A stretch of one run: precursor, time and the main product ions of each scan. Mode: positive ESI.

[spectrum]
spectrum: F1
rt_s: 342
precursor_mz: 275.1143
mz | rel. int.
:-: | :-:
97.025 | 0.18
98.975 | 0.25
112.988 | 0.33
131.001 | 1.00
131.087 | 0.19
133.062 | 0.17
135.082 | 0.25
139.029 | 0.19
140.984 | 0.20
147.029 | 0.54
149.014 | 0.56
156.036 | 0.61
158.999 | 0.28
167.021 | 0.25
177.006 | 0.24
191.027 | 0.31
211.991 | 0.17
233.027 | 0.18

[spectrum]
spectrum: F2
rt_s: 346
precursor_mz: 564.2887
mz | rel. int.
:-: | :-:
90.020 | 0.13
109.075 | 0.13
131.055 | 0.13
137.097 | 0.15
146.982 | 1.00
147.993 | 0.17
164.990 | 0.13
181.083 | 0.14
183.061 | 0.13
201.164 | 0.14
251.162 | 0.13
359.259 | 0.45
360.250 | 0.17
377.198 | 0.17
381.238 | 0.36
382.244 | 0.25
505.230 | 0.90
506.238 | 0.39

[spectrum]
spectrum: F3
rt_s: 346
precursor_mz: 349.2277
mz | rel. int.
:-: | :-:
107.085 | 0.48
117.069 | 0.37
119.085 | 0.52
129.071 | 0.41
131.086 | 0.82
133.099 | 0.52
135.118 | 0.44
145.102 | 0.66
147.117 | 0.46
155.084 | 0.42
157.100 | 0.33
159.116 | 0.46
171.118 | 0.40
173.135 | 0.54
175.147 | 0.54
213.166 | 0.46
215.179 | 1.00
239.182 | 0.64

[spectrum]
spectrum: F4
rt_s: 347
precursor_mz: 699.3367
mz | rel. int.
:-: | :-:
107.960 | 0.49
181.984 | 0.49
293.059 | 0.52
312.143 | 0.66
315.178 | 0.56
339.122 | 0.70
340.887 | 0.50
356.134 | 0.65
369.217 | 0.56
383.139 | 0.52
389.236 | 0.55
437.191 | 0.51
469.139 | 0.49
505.200 | 0.66
507.238 | 0.52
533.264 | 1.00
593.106 | 0.77
647.001 | 0.56

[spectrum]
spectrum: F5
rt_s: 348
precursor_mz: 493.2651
mz | rel. int.
:-: | :-:
93.069 | 0.08
93.088 | 0.08
105.070 | 0.27
119.087 | 0.11
125.003 | 0.08
133.100 | 0.15
145.103 | 0.09
155.084 | 0.08
159.116 | 0.10
175.150 | 0.08
184.073 | 1.00
189.132 | 0.08
199.139 | 0.08
218.018 | 0.09
235.981 | 0.09
241.934 | 0.08
266.131 | 0.08
305.251 | 0.08

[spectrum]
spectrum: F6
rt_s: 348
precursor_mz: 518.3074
mz | rel. int.
:-: | :-:
107.966 | 0.07
110.108 | 0.06
146.983 | 0.19
164.155 | 0.07
167.026 | 0.07
175.086 | 0.07
184.074 | 1.00
185.081 | 0.12
189.086 | 0.07
223.920 | 0.07
303.134 | 0.07
311.260 | 0.16
312.252 | 0.07
322.859 | 0.07
332.017 | 0.07
356.228 | 0.07
371.852 | 0.08
377.202 | 0.11

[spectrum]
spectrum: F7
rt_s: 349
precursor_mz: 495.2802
mz | rel. int.
:-: | :-:
97.028 | 0.75
101.023 | 0.23
105.069 | 0.32
107.088 | 0.45
119.085 | 0.38
121.102 | 1.00
127.036 | 0.48
129.062 | 0.22
147.115 | 0.22
149.098 | 0.30
149.132 | 0.36
161.133 | 0.42
165.126 | 0.38
175.151 | 0.24
184.076 | 0.93
201.127 | 0.23
241.190 | 0.34
333.233 | 0.41

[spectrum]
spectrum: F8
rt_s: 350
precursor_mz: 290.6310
mz | rel. int.
:-: | :-:
104.108 | 0.25
105.072 | 0.15
112.015 | 0.17
112.991 | 0.45
125.003 | 0.32
139.057 | 0.18
143.025 | 0.19
154.938 | 0.16
180.956 | 0.23
184.073 | 1.00
210.970 | 0.19
213.127 | 0.16
214.072 | 0.16
214.962 | 0.16
217.117 | 0.17
219.084 | 0.21
240.936 | 0.17
263.000 | 0.17

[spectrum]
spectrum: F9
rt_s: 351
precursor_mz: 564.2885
mz | rel. int.
:-: | :-:
104.105 | 0.74
106.053 | 0.13
135.003 | 0.12
146.982 | 0.19
182.990 | 0.11
222.024 | 0.11
259.939 | 0.10
278.132 | 0.10
288.854 | 0.11
296.062 | 0.11
304.143 | 0.13
323.153 | 0.12
395.239 | 0.11
421.220 | 0.12
427.982 | 0.14
431.249 | 0.11
505.233 | 1.00
506.237 | 0.31

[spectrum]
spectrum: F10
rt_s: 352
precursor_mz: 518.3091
mz | rel. int.
:-: | :-:
104.108 | 0.18
125.000 | 0.07
181.021 | 0.07
184.073 | 1.00
193.083 | 0.09
197.122 | 0.07
236.082 | 0.07
258.109 | 0.18
277.100 | 0.08
311.250 | 0.07
335.263 | 0.11
348.145 | 0.07
369.388 | 0.08
417.872 | 0.08
421.452 | 0.08
457.224 | 0.18
500.307 | 0.12
501.306 | 0.14

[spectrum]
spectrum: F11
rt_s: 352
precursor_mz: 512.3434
mz | rel. int.
:-: | :-:
104.107 | 0.87
119.089 | 0.43
121.097 | 0.43
132.102 | 1.00
137.139 | 0.47
143.006 | 0.44
143.077 | 0.43
159.117 | 0.48
161.132 | 0.42
162.946 | 0.41
201.017 | 0.49
224.137 | 0.45
251.180 | 0.46
260.202 | 0.47
322.952 | 0.51
375.248 | 0.42
384.175 | 0.42
457.235 | 0.67

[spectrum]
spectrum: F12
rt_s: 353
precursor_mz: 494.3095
mz | rel. int.
:-: | :-:
97.029 | 0.14
104.107 | 0.40
105.070 | 0.15
135.054 | 0.16
181.088 | 0.15
184.074 | 1.00
193.085 | 0.13
223.099 | 0.18
224.099 | 0.14
235.123 | 0.13
277.107 | 0.14
280.163 | 0.15
311.258 | 0.19
385.206 | 0.14
389.275 | 0.15
405.256 | 0.14
416.275 | 0.14
491.289 | 0.24

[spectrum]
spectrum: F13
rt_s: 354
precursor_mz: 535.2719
mz | rel. int.
:-: | :-:
104.107 | 1.00
132.100 | 0.61
158.969 | 0.32
185.043 | 0.34
224.069 | 0.34
251.089 | 0.42
252.147 | 0.30
259.080 | 0.33
276.140 | 0.37
291.196 | 0.33
319.194 | 0.34
331.187 | 0.33
335.103 | 0.31
396.209 | 0.31
447.227 | 0.34
479.310 | 0.32
533.271 | 0.71
533.324 | 0.31

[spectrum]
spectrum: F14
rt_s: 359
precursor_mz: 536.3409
mz | rel. int.
:-: | :-:
104.107 | 1.00
104.127 | 0.15
132.099 | 0.32
181.078 | 0.12
183.076 | 0.12
184.073 | 0.13
185.139 | 0.14
197.078 | 0.13
220.030 | 0.12
247.144 | 0.16
252.145 | 0.14
293.114 | 0.12
349.194 | 0.13
361.249 | 0.15
373.370 | 0.11
415.139 | 0.11
479.245 | 0.10
489.309 | 0.11

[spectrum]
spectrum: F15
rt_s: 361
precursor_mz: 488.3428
mz | rel. int.
:-: | :-:
104.106 | 0.97
105.064 | 0.66
126.140 | 0.66
131.977 | 0.66
199.117 | 0.74
218.948 | 1.00
221.049 | 0.88
228.067 | 0.66
291.043 | 0.69
311.901 | 0.84
314.115 | 0.82
322.881 | 0.73
335.219 | 0.82
359.224 | 0.69
360.183 | 0.71
407.210 | 0.74
449.249 | 0.82
453.189 | 0.71

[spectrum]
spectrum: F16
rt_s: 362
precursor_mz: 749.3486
mz | rel. int.
:-: | :-:
107.966 | 0.90
137.018 | 0.75
163.147 | 0.84
181.131 | 0.77
233.153 | 1.00
247.128 | 0.63
249.006 | 0.62
327.172 | 0.70
329.101 | 0.66
335.150 | 0.68
365.194 | 0.73
388.950 | 0.82
395.243 | 0.65
491.341 | 0.69
549.308 | 0.65
557.176 | 0.65
579.992 | 0.72
695.492 | 0.65

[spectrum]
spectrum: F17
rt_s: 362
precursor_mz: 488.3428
mz | rel. int.
:-: | :-:
123.041 | 0.77
132.103 | 0.87
184.068 | 0.86
236.156 | 0.83
271.117 | 0.73
278.182 | 0.79
286.842 | 0.65
293.152 | 0.89
293.854 | 0.87
295.183 | 0.97
311.040 | 0.69
327.176 | 0.79
340.417 | 0.89
345.171 | 1.00
356.333 | 0.94
382.828 | 0.85
387.146 | 0.76
429.193 | 0.86

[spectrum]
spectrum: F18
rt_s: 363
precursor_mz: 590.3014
mz | rel. int.
:-: | :-:
97.066 | 0.19
129.989 | 0.18
146.983 | 1.00
147.990 | 0.17
175.145 | 0.17
179.149 | 0.18
184.068 | 0.35
187.110 | 0.17
314.253 | 0.20
331.269 | 0.18
375.210 | 0.17
385.276 | 0.53
405.298 | 0.36
406.295 | 0.23
407.258 | 0.44
408.250 | 0.28
485.267 | 0.19
531.246 | 0.56

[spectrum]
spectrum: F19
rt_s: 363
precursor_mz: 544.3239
mz | rel. int.
:-: | :-:
104.107 | 0.08
141.092 | 0.07
184.074 | 1.00
185.078 | 0.16
197.047 | 0.07
279.049 | 0.07
281.905 | 0.09
298.918 | 0.08
309.036 | 0.07
370.798 | 0.09
381.878 | 0.07
399.122 | 0.07
400.865 | 0.08
459.324 | 0.07
483.248 | 0.07
487.168 | 0.08
505.303 | 0.07
515.284 | 0.07

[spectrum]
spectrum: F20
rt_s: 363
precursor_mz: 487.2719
mz | rel. int.
:-: | :-:
108.055 | 0.66
123.119 | 0.86
132.103 | 1.00
137.058 | 0.74
169.085 | 0.80
185.142 | 0.72
240.923 | 0.61
242.204 | 0.72
273.126 | 0.74
276.164 | 0.69
288.925 | 0.72
302.895 | 0.74
314.260 | 0.66
324.274 | 0.72
355.200 | 0.76
370.821 | 0.68
385.261 | 0.74
428.208 | 0.86

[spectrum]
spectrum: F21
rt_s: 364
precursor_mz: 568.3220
mz | rel. int.
:-: | :-:
104.107 | 0.22
105.110 | 0.04
124.999 | 0.05
146.981 | 0.03
173.131 | 0.04
184.075 | 1.00
185.076 | 0.16
213.072 | 0.03
229.196 | 0.03
258.115 | 0.04
322.871 | 0.03
383.865 | 0.03
395.129 | 0.04
491.262 | 0.03
507.254 | 0.04
508.257 | 0.05
510.238 | 0.03
550.331 | 0.04

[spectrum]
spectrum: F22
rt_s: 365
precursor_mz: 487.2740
mz | rel. int.
:-: | :-:
99.039 | 0.87
136.123 | 0.71
139.071 | 0.87
184.085 | 0.72
193.156 | 0.83
203.060 | 0.75
221.151 | 0.83
251.128 | 0.80
269.113 | 0.71
281.872 | 0.74
292.904 | 0.72
324.873 | 0.80
347.186 | 1.00
352.187 | 0.81
375.180 | 0.96
395.026 | 0.88
402.282 | 0.96
412.287 | 0.90

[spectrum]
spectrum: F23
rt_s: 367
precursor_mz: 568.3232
mz | rel. int.
:-: | :-:
104.107 | 0.43
105.110 | 0.05
125.001 | 0.07
131.089 | 0.02
166.065 | 0.03
184.074 | 1.00
185.077 | 0.05
186.076 | 0.03
240.096 | 0.03
258.111 | 0.03
385.273 | 0.06
387.291 | 0.13
430.980 | 0.02
507.255 | 0.03
508.246 | 0.03
550.328 | 0.12
551.337 | 0.03
566.388 | 0.02

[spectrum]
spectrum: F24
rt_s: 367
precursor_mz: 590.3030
mz | rel. int.
:-: | :-:
104.107 | 0.50
146.982 | 0.35
173.023 | 0.11
179.102 | 0.12
184.069 | 0.13
195.105 | 0.19
207.999 | 0.17
271.110 | 0.12
322.402 | 0.13
331.262 | 0.18
350.288 | 0.12
369.228 | 0.11
385.274 | 0.12
441.906 | 0.13
486.274 | 0.11
531.251 | 1.00
532.256 | 0.21
590.310 | 0.13

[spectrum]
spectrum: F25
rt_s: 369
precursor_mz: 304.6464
mz | rel. int.
:-: | :-:
91.052 | 0.11
104.108 | 0.11
113.043 | 0.10
124.999 | 0.24
135.077 | 0.11
138.902 | 0.12
150.931 | 0.11
158.045 | 0.12
180.962 | 0.20
181.033 | 0.14
184.072 | 1.00
203.062 | 0.10
233.989 | 0.11
234.089 | 0.11
240.102 | 0.39
247.106 | 0.10
254.993 | 0.11
266.119 | 0.12

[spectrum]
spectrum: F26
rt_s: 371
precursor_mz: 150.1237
mz | rel. int.
:-: | :-:
91.059 | 0.02
93.069 | 0.02
103.054 | 0.03
106.065 | 0.04
107.070 | 0.06
108.080 | 0.02
117.062 | 0.03
118.065 | 0.02
119.073 | 0.04
120.080 | 0.20
121.084 | 0.03
122.093 | 0.02
128.988 | 0.02
133.088 | 0.03
134.096 | 0.51
135.104 | 1.00
136.109 | 0.14
137.111 | 0.04

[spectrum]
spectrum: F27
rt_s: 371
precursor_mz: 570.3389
mz | rel. int.
:-: | :-:
98.987 | 0.06
104.105 | 0.14
106.045 | 0.05
146.984 | 0.10
173.023 | 0.09
184.073 | 1.00
185.076 | 0.10
186.080 | 0.14
217.161 | 0.05
252.172 | 0.06
272.140 | 0.06
317.121 | 0.06
322.202 | 0.06
387.283 | 0.21
444.273 | 0.05
509.267 | 0.08
552.346 | 0.08
568.316 | 0.06

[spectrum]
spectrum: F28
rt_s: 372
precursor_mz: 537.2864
mz | rel. int.
:-: | :-:
115.066 | 0.82
201.178 | 0.80
210.084 | 0.69
221.106 | 0.91
283.112 | 0.65
333.080 | 0.68
335.179 | 1.00
340.120 | 0.92
343.184 | 0.72
345.281 | 0.81
403.319 | 0.85
406.154 | 0.74
409.220 | 0.85
427.286 | 0.66
457.781 | 0.65
461.352 | 0.76
475.306 | 0.69
484.307 | 0.80

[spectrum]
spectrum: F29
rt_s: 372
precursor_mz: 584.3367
mz | rel. int.
:-: | :-:
104.107 | 0.13
135.050 | 0.12
184.790 | 0.11
207.089 | 0.13
269.174 | 0.12
295.120 | 0.14
295.190 | 0.11
318.206 | 0.12
371.196 | 0.13
372.981 | 0.11
381.893 | 0.12
384.168 | 0.12
387.871 | 0.15
424.133 | 0.13
481.256 | 0.15
483.349 | 0.13
525.279 | 1.00
526.279 | 0.41

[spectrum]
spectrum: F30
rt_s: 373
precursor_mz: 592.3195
mz | rel. int.
:-: | :-:
104.107 | 0.78
105.070 | 0.12
128.952 | 0.11
146.981 | 0.33
158.964 | 0.11
184.075 | 0.13
208.001 | 0.17
237.111 | 0.11
251.165 | 0.12
322.019 | 0.12
331.165 | 0.13
427.293 | 0.12
489.226 | 0.15
505.224 | 0.12
507.247 | 0.24
533.262 | 1.00
534.265 | 0.36
535.254 | 0.20

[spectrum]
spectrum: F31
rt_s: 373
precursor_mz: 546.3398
mz | rel. int.
:-: | :-:
101.095 | 0.12
111.044 | 0.14
184.073 | 1.00
185.082 | 0.17
197.008 | 0.15
204.952 | 0.15
240.923 | 0.14
258.116 | 0.13
265.179 | 0.15
279.165 | 0.14
350.392 | 0.16
363.299 | 0.14
378.951 | 0.13
389.240 | 0.13
391.190 | 0.13
445.873 | 0.12
512.306 | 0.12
544.151 | 0.13

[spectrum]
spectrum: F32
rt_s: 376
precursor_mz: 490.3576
mz | rel. int.
:-: | :-:
104.108 | 1.00
115.082 | 0.18
132.104 | 0.37
158.980 | 0.15
181.082 | 0.12
194.999 | 0.12
209.042 | 0.11
252.087 | 0.14
252.149 | 0.22
263.168 | 0.12
274.915 | 0.16
316.841 | 0.18
331.659 | 0.15
333.190 | 0.12
378.150 | 0.13
383.194 | 0.11
417.235 | 0.13
419.181 | 0.13

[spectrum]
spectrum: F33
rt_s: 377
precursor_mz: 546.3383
mz | rel. int.
:-: | :-:
104.106 | 0.19
107.970 | 0.18
121.095 | 0.15
140.957 | 0.17
164.993 | 0.15
184.074 | 1.00
203.014 | 0.16
312.974 | 0.17
339.285 | 0.15
341.134 | 0.15
377.844 | 0.15
435.234 | 0.14
441.310 | 0.28
457.288 | 0.24
507.211 | 0.16
534.842 | 0.18
544.328 | 0.18
546.342 | 0.18

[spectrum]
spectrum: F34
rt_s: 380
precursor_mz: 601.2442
mz | rel. int.
:-: | :-:
105.112 | 0.86
139.078 | 0.82
165.087 | 0.82
177.038 | 0.79
211.101 | 0.74
212.126 | 1.00
268.114 | 0.78
300.013 | 0.74
309.200 | 0.69
333.160 | 0.73
351.216 | 0.73
363.245 | 1.00
393.253 | 0.69
405.228 | 0.71
418.670 | 0.72
434.437 | 0.73
439.299 | 0.76
557.805 | 0.76

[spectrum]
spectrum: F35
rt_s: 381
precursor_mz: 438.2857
mz | rel. int.
:-: | :-:
95.086 | 0.01
98.983 | 0.02
111.118 | 0.02
136.016 | 0.01
142.026 | 0.01
155.011 | 0.06
157.016 | 0.02
266.284 | 1.00
267.288 | 0.18
268.292 | 0.02
276.951 | 0.01
284.295 | 0.18
285.296 | 0.07
364.261 | 0.12
365.266 | 0.02
420.281 | 0.02
436.314 | 0.02

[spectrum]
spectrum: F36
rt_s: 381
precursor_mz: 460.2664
mz | rel. int.
:-: | :-:
120.966 | 0.10
146.000 | 0.20
176.993 | 1.00
195.005 | 0.21
207.204 | 0.05
232.980 | 0.05
234.914 | 0.05
266.284 | 0.06
319.254 | 0.07
326.938 | 0.06
337.270 | 0.13
338.277 | 0.06
399.222 | 0.08
399.238 | 0.07
417.237 | 0.98
418.239 | 0.27
419.254 | 0.05
427.262 | 0.05

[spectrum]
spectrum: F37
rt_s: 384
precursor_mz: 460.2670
mz | rel. int.
:-: | :-:
118.954 | 0.04
120.969 | 0.07
125.056 | 0.05
145.998 | 0.14
154.951 | 0.05
176.992 | 0.82
177.021 | 0.04
177.993 | 0.03
192.957 | 0.04
195.001 | 0.06
198.971 | 0.04
284.139 | 0.04
337.267 | 0.08
338.272 | 0.05
399.225 | 0.14
417.240 | 1.00
418.240 | 0.17
433.203 | 0.05

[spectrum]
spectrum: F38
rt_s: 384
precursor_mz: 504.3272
mz | rel. int.
:-: | :-:
104.107 | 0.22
124.077 | 0.11
146.982 | 0.27
164.145 | 0.10
170.088 | 0.11
176.991 | 0.10
204.045 | 0.10
262.033 | 0.10
285.913 | 0.12
321.246 | 0.12
324.966 | 0.11
371.227 | 0.10
375.265 | 0.12
409.133 | 0.11
444.255 | 0.16
445.269 | 1.00
446.271 | 0.51
447.278 | 0.11

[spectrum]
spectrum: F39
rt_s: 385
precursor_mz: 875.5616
mz | rel. int.
:-: | :-:
104.107 | 0.13
284.303 | 0.15
300.083 | 0.18
301.108 | 0.19
332.950 | 0.14
389.304 | 0.12
425.249 | 0.16
438.298 | 1.00
439.305 | 0.26
442.933 | 0.13
460.285 | 0.13
500.266 | 0.13
567.233 | 0.13
580.227 | 0.13
645.499 | 0.14
672.932 | 0.15
723.128 | 0.13
764.202 | 0.14

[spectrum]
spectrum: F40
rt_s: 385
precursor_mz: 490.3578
mz | rel. int.
:-: | :-:
104.107 | 1.00
106.109 | 0.14
123.119 | 0.15
132.103 | 0.48
134.106 | 0.14
207.130 | 0.15
221.082 | 0.16
230.082 | 0.14
296.947 | 0.15
310.185 | 0.13
312.879 | 0.14
321.235 | 0.13
394.018 | 0.15
399.099 | 0.16
405.337 | 0.15
419.172 | 0.16
427.329 | 0.19
488.210 | 0.13

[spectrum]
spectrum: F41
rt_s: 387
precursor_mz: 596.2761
mz | rel. int.
:-: | :-:
104.109 | 0.10
120.967 | 0.16
121.102 | 0.12
184.072 | 0.19
207.997 | 1.00
245.034 | 0.11
251.127 | 0.12
264.972 | 0.10
277.187 | 0.11
299.125 | 0.11
305.169 | 0.11
389.306 | 0.18
390.306 | 0.14
412.291 | 0.11
435.858 | 0.11
467.146 | 0.11
491.253 | 0.16
535.313 | 0.11

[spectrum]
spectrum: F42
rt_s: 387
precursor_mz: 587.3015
mz | rel. int.
:-: | :-:
123.039 | 1.00
135.006 | 0.89
183.098 | 0.64
185.047 | 0.70
207.135 | 0.69
217.939 | 0.67
237.108 | 0.70
252.068 | 0.75
259.132 | 0.63
263.129 | 0.66
311.248 | 0.76
357.142 | 0.74
365.133 | 0.66
366.923 | 0.78
434.803 | 0.83
440.507 | 0.72
448.799 | 0.67
454.284 | 0.66

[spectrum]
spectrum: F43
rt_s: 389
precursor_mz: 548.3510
mz | rel. int.
:-: | :-:
104.109 | 0.14
123.081 | 0.15
184.075 | 1.00
219.178 | 0.14
228.978 | 0.15
265.270 | 0.14
325.167 | 0.17
325.921 | 0.14
326.093 | 0.14
333.208 | 0.17
334.903 | 0.13
335.180 | 0.15
338.925 | 0.13
363.071 | 0.13
363.295 | 0.14
429.321 | 0.15
473.304 | 0.15
475.263 | 0.13

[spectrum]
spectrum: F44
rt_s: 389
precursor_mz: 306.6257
mz | rel. int.
:-: | :-:
93.073 | 0.17
121.106 | 0.15
136.932 | 0.72
145.075 | 0.19
154.943 | 0.44
172.951 | 0.24
184.071 | 0.18
192.956 | 1.00
195.967 | 0.29
209.069 | 0.31
210.970 | 0.51
228.977 | 0.35
229.977 | 0.27
234.093 | 0.16
242.102 | 0.20
246.985 | 0.17
269.148 | 0.17
291.155 | 0.17

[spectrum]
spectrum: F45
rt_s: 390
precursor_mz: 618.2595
mz | rel. int.
:-: | :-:
142.952 | 0.13
198.979 | 0.10
216.986 | 0.16
235.099 | 0.14
266.003 | 0.10
267.918 | 0.12
283.119 | 0.11
334.291 | 0.10
339.185 | 0.14
418.125 | 0.11
422.327 | 0.10
510.286 | 0.10
513.233 | 0.50
514.244 | 0.10
531.242 | 1.00
531.319 | 0.10
532.257 | 0.28
616.356 | 0.10

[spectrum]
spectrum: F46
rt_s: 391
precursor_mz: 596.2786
mz | rel. int.
:-: | :-:
104.107 | 0.18
120.966 | 0.24
120.984 | 0.10
176.996 | 0.12
189.988 | 0.17
190.013 | 0.09
195.003 | 0.08
207.999 | 0.60
282.039 | 0.15
387.112 | 0.10
389.307 | 0.25
411.286 | 0.15
429.296 | 0.11
491.255 | 0.37
492.258 | 0.20
509.264 | 1.00
510.268 | 0.41
535.278 | 0.19

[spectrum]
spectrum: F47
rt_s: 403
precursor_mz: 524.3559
mz | rel. int.
:-: | :-:
104.111 | 0.13
125.004 | 0.13
179.118 | 0.18
184.075 | 1.00
185.077 | 0.21
186.075 | 0.13
207.136 | 0.12
233.111 | 0.12
242.136 | 0.14
293.139 | 0.15
341.317 | 0.15
347.182 | 0.12
367.991 | 0.16
384.864 | 0.12
389.300 | 0.14
435.305 | 0.13
459.193 | 0.14
487.283 | 0.13

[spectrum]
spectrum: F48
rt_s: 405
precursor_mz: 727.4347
mz | rel. int.
:-: | :-:
107.966 | 1.00
128.956 | 0.94
158.969 | 0.68
201.958 | 0.66
226.953 | 0.71
251.092 | 0.98
285.021 | 0.97
321.202 | 0.92
383.193 | 0.90
404.972 | 0.69
405.296 | 0.73
459.822 | 0.69
472.303 | 0.74
500.087 | 0.66
543.483 | 0.66
587.323 | 0.74
675.380 | 0.69
725.713 | 0.73

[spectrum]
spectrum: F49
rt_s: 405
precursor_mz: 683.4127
mz | rel. int.
:-: | :-:
121.988 | 1.00
253.105 | 0.70
255.123 | 0.80
295.101 | 0.81
329.162 | 0.77
346.214 | 0.70
359.115 | 0.97
377.267 | 0.83
380.219 | 0.91
417.271 | 0.73
434.781 | 0.78
435.304 | 0.86
554.159 | 0.77
555.265 | 0.75
573.057 | 0.72
591.357 | 0.84
613.765 | 1.00
664.803 | 1.00

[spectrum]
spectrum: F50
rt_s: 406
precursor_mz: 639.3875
mz | rel. int.
:-: | :-:
211.089 | 0.75
219.136 | 0.73
221.159 | 0.72
238.163 | 0.75
249.109 | 0.79
251.133 | 1.00
337.109 | 0.91
364.155 | 0.82
377.314 | 0.75
397.207 | 0.69
425.375 | 0.72
473.329 | 0.89
475.652 | 0.75
505.365 | 0.72
510.793 | 0.72
549.353 | 0.84
637.192 | 0.72
637.352 | 0.70

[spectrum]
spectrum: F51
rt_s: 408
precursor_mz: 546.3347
mz | rel. int.
:-: | :-:
104.108 | 0.67
146.983 | 0.27
184.081 | 0.07
184.906 | 0.07
208.001 | 0.06
252.058 | 0.06
270.314 | 0.09
341.300 | 0.26
357.890 | 0.07
364.069 | 0.07
396.851 | 0.07
397.232 | 0.06
406.853 | 0.07
445.352 | 0.06
479.254 | 0.06
487.176 | 0.07
487.279 | 1.00
488.288 | 0.30

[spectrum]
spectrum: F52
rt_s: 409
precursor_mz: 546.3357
mz | rel. int.
:-: | :-:
104.107 | 0.15
105.109 | 0.15
128.956 | 0.09
146.979 | 0.13
158.964 | 0.07
176.993 | 0.07
184.074 | 0.11
207.998 | 0.08
335.227 | 0.07
341.303 | 0.41
342.312 | 0.08
443.250 | 0.11
459.038 | 0.07
461.264 | 0.16
461.314 | 0.08
487.278 | 1.00
488.279 | 0.32
489.291 | 0.10

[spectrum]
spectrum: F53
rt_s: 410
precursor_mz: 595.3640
mz | rel. int.
:-: | :-:
107.966 | 0.68
137.062 | 0.57
155.062 | 0.68
232.928 | 0.69
239.178 | 0.63
247.103 | 0.61
261.182 | 0.66
282.169 | 0.72
317.121 | 0.60
321.242 | 0.63
334.320 | 1.00
429.300 | 0.63
436.867 | 0.63
479.371 | 0.64
482.933 | 0.93
491.296 | 0.60
495.660 | 0.58
546.350 | 0.60

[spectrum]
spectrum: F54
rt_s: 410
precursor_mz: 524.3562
mz | rel. int.
:-: | :-:
104.107 | 0.40
105.111 | 0.03
125.001 | 0.07
173.020 | 0.05
181.086 | 0.04
184.074 | 1.00
185.076 | 0.07
210.085 | 0.02
258.109 | 0.05
259.118 | 0.03
301.142 | 0.04
335.133 | 0.03
341.303 | 0.14
354.293 | 0.03
395.232 | 0.02
433.381 | 0.03
506.356 | 0.10
507.357 | 0.03

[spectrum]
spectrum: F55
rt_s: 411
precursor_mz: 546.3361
mz | rel. int.
:-: | :-:
104.105 | 0.34
139.109 | 0.15
207.104 | 0.14
235.130 | 0.14
254.148 | 0.15
267.128 | 0.15
267.281 | 0.15
301.142 | 0.21
317.210 | 0.14
333.176 | 0.14
335.213 | 0.18
341.305 | 0.15
359.244 | 0.14
461.270 | 0.28
463.218 | 0.15
487.277 | 1.00
488.285 | 0.44
489.295 | 0.14

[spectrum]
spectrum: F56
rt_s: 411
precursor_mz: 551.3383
mz | rel. int.
:-: | :-:
97.070 | 0.18
97.111 | 0.23
104.103 | 0.24
135.080 | 0.19
137.105 | 0.23
179.099 | 0.18
184.075 | 1.00
185.080 | 0.45
299.897 | 0.19
333.157 | 0.18
334.881 | 0.19
341.306 | 0.19
369.111 | 0.19
411.237 | 0.19
416.317 | 0.24
436.889 | 0.18
473.356 | 0.18
548.302 | 0.19

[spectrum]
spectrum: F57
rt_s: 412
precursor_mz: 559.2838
mz | rel. int.
:-: | :-:
107.974 | 0.34
122.105 | 0.35
195.001 | 0.77
239.071 | 0.33
277.177 | 0.35
321.299 | 0.37
336.887 | 0.40
338.910 | 0.34
356.965 | 0.32
363.193 | 0.32
365.306 | 1.00
367.171 | 0.33
367.323 | 0.40
377.172 | 0.34
377.226 | 0.35
454.857 | 0.31
523.353 | 0.31
557.309 | 0.38

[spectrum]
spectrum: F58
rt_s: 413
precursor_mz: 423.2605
mz | rel. int.
:-: | :-:
121.104 | 0.72
177.134 | 0.69
177.163 | 0.76
184.074 | 0.81
221.944 | 0.74
243.870 | 0.71
297.939 | 0.69
331.209 | 0.79
333.150 | 0.75
335.173 | 0.74
342.212 | 0.74
351.179 | 0.81
363.295 | 0.93
370.841 | 0.75
383.167 | 0.72
389.209 | 0.87
391.206 | 0.72
421.264 | 1.00

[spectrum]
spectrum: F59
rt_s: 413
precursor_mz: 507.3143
mz | rel. int.
:-: | :-:
181.078 | 0.85
224.102 | 0.80
237.215 | 0.85
263.177 | 1.00
265.137 | 0.98
313.139 | 0.95
315.196 | 0.95
323.260 | 0.93
360.251 | 0.92
360.912 | 0.92
369.198 | 0.90
371.158 | 0.97
377.160 | 0.85
405.250 | 0.78
418.341 | 0.97
424.198 | 0.75
426.135 | 0.83
505.318 | 0.82

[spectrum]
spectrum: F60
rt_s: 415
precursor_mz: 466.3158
mz | rel. int.
:-: | :-:
98.106 | 0.07
138.103 | 0.07
142.026 | 0.07
155.009 | 0.33
156.012 | 0.07
217.114 | 0.07
294.316 | 1.00
295.319 | 0.28
312.164 | 0.10
312.245 | 0.06
312.326 | 0.24
313.356 | 0.09
314.337 | 0.06
374.270 | 0.06
392.291 | 0.09
448.315 | 0.10
463.302 | 0.09
464.304 | 0.19

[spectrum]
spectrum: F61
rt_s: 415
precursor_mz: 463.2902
mz | rel. int.
:-: | :-:
95.088 | 0.03
98.989 | 0.03
123.114 | 0.04
153.167 | 0.03
155.012 | 0.05
156.077 | 0.03
254.954 | 0.03
277.110 | 0.03
294.071 | 0.05
294.315 | 1.00
295.326 | 0.04
312.325 | 0.18
319.076 | 0.03
361.241 | 0.03
377.231 | 0.04
392.295 | 0.05
448.323 | 0.04
461.331 | 0.04

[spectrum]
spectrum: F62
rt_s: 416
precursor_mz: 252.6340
mz | rel. int.
:-: | :-:
112.055 | 0.16
117.993 | 0.14
118.923 | 0.26
122.913 | 0.13
123.081 | 0.20
125.003 | 0.12
128.988 | 0.13
136.932 | 1.00
154.943 | 0.20
158.103 | 0.14
162.946 | 0.16
172.958 | 0.35
174.947 | 0.20
176.961 | 0.14
191.191 | 0.13
201.003 | 0.17
216.982 | 0.13
234.931 | 0.15

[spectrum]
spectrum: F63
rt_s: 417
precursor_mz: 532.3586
mz | rel. int.
:-: | :-:
104.106 | 0.35
105.111 | 0.12
124.046 | 0.06
126.143 | 0.07
146.983 | 0.15
176.978 | 0.07
205.997 | 0.10
219.001 | 0.06
401.926 | 0.07
429.273 | 0.08
468.075 | 0.06
469.868 | 0.06
471.172 | 0.06
473.300 | 1.00
474.302 | 0.33
475.309 | 0.07
489.323 | 0.07
529.364 | 0.06

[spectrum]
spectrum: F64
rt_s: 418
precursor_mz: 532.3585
mz | rel. int.
:-: | :-:
97.919 | 0.05
104.107 | 0.31
105.111 | 0.05
111.080 | 0.06
228.130 | 0.06
237.078 | 0.06
250.028 | 0.05
274.121 | 0.05
279.155 | 0.06
319.226 | 0.05
343.111 | 0.06
401.269 | 0.05
445.361 | 0.06
453.521 | 0.06
473.302 | 1.00
474.302 | 0.36
475.312 | 0.06
488.285 | 0.05

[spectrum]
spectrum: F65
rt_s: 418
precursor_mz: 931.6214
mz | rel. int.
:-: | :-:
124.024 | 0.08
184.063 | 0.08
295.317 | 0.09
365.263 | 0.08
370.209 | 0.06
429.850 | 0.06
449.320 | 0.12
462.568 | 0.06
466.327 | 1.00
466.411 | 0.06
467.330 | 0.28
467.387 | 0.07
468.327 | 0.08
510.278 | 0.06
663.272 | 0.07
708.221 | 0.07
729.795 | 0.06
819.673 | 0.06

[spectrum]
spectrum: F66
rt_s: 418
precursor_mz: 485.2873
mz | rel. int.
:-: | :-:
145.999 | 0.06
176.994 | 0.05
195.004 | 0.06
207.098 | 0.03
220.030 | 0.03
294.314 | 0.03
300.890 | 0.03
312.330 | 0.05
330.142 | 0.03
352.012 | 0.03
427.259 | 0.05
444.182 | 0.03
445.269 | 1.00
446.272 | 0.14
469.304 | 0.03
470.818 | 0.03
482.374 | 0.07
485.288 | 0.03

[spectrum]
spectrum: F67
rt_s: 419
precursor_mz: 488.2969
mz | rel. int.
:-: | :-:
120.966 | 0.06
145.998 | 0.08
158.978 | 0.04
176.993 | 0.40
177.995 | 0.07
178.998 | 0.02
195.002 | 0.11
195.052 | 0.02
291.257 | 0.03
333.246 | 0.03
364.122 | 0.02
365.302 | 0.07
427.251 | 0.07
428.256 | 0.02
445.270 | 1.00
445.340 | 0.03
446.272 | 0.14
447.278 | 0.05

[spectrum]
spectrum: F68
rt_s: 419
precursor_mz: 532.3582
mz | rel. int.
:-: | :-:
104.107 | 0.42
105.109 | 0.08
146.983 | 0.09
218.986 | 0.09
222.983 | 0.09
230.019 | 0.08
241.001 | 0.10
262.018 | 0.09
267.001 | 0.10
399.257 | 0.10
403.168 | 0.09
463.273 | 0.08
471.301 | 0.17
473.299 | 1.00
474.303 | 0.25
475.316 | 0.10
481.256 | 0.08
530.382 | 0.09

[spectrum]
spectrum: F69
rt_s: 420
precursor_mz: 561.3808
mz | rel. int.
:-: | :-:
123.039 | 0.58
166.998 | 0.57
175.034 | 0.64
176.988 | 0.59
195.003 | 1.00
216.982 | 0.48
218.919 | 0.49
241.972 | 0.55
249.083 | 0.55
281.147 | 0.62
291.274 | 0.55
312.330 | 0.48
384.933 | 0.54
456.824 | 0.51
461.292 | 0.58
467.270 | 0.56
505.259 | 0.57
559.324 | 0.48

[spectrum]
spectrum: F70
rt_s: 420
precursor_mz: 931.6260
mz | rel. int.
:-: | :-:
135.006 | 0.12
198.054 | 0.14
226.953 | 0.12
312.344 | 0.10
402.217 | 0.12
419.209 | 0.12
431.055 | 0.13
449.322 | 0.11
466.326 | 1.00
467.330 | 0.53
505.174 | 0.12
511.303 | 0.17
541.157 | 0.09
595.275 | 0.10
597.832 | 0.10
661.427 | 0.12
827.880 | 0.10
865.173 | 0.11

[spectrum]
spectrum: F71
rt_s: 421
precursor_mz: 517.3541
mz | rel. int.
:-: | :-:
106.117 | 1.00
121.089 | 0.69
177.133 | 0.79
205.942 | 0.76
209.073 | 0.79
221.058 | 0.72
232.060 | 0.88
279.092 | 0.85
308.169 | 0.71
341.181 | 0.85
357.122 | 0.69
357.231 | 0.85
363.279 | 0.73
369.083 | 0.75
376.039 | 0.85
385.171 | 0.78
500.220 | 0.85
512.139 | 0.66

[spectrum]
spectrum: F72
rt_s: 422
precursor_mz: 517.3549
mz | rel. int.
:-: | :-:
151.036 | 0.92
151.107 | 0.68
195.013 | 0.76
205.012 | 1.00
221.138 | 0.79
242.092 | 0.89
281.077 | 0.79
297.231 | 0.73
303.172 | 0.71
397.017 | 0.71
400.236 | 0.89
453.079 | 0.79
453.295 | 0.71
459.353 | 0.79
471.277 | 0.86
473.283 | 0.71
475.340 | 0.73
515.319 | 0.74

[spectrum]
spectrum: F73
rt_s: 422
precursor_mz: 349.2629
mz | rel. int.
:-: | :-:
105.068 | 0.06
107.085 | 0.09
110.067 | 0.10
120.090 | 0.06
121.102 | 0.06
123.080 | 0.22
127.009 | 0.07
133.114 | 0.05
135.103 | 0.05
145.096 | 0.09
149.093 | 0.11
163.147 | 0.05
165.130 | 0.06
179.143 | 1.00
180.147 | 0.25
215.183 | 0.07
307.233 | 0.06
349.267 | 0.12

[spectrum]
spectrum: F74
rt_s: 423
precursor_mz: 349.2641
mz | rel. int.
:-: | :-:
109.064 | 0.06
109.100 | 0.06
123.082 | 0.17
135.080 | 0.06
137.133 | 0.04
149.135 | 0.03
159.126 | 0.04
167.142 | 0.04
175.111 | 0.03
179.144 | 1.00
180.147 | 0.13
191.150 | 0.05
193.160 | 0.04
194.162 | 0.03
261.200 | 0.03
287.062 | 0.04
293.211 | 0.05
303.274 | 0.03

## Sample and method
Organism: Acropora yongei
MS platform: maXis
Study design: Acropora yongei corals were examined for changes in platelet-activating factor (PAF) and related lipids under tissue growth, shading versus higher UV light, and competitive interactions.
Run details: method: C18 UPLC, positive ESI, maXis Q-TOF; material: coral tissue extract; extract: 70% methanol
Dataset: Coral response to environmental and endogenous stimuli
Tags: coral, bleaching, growth, ontogeny
Repository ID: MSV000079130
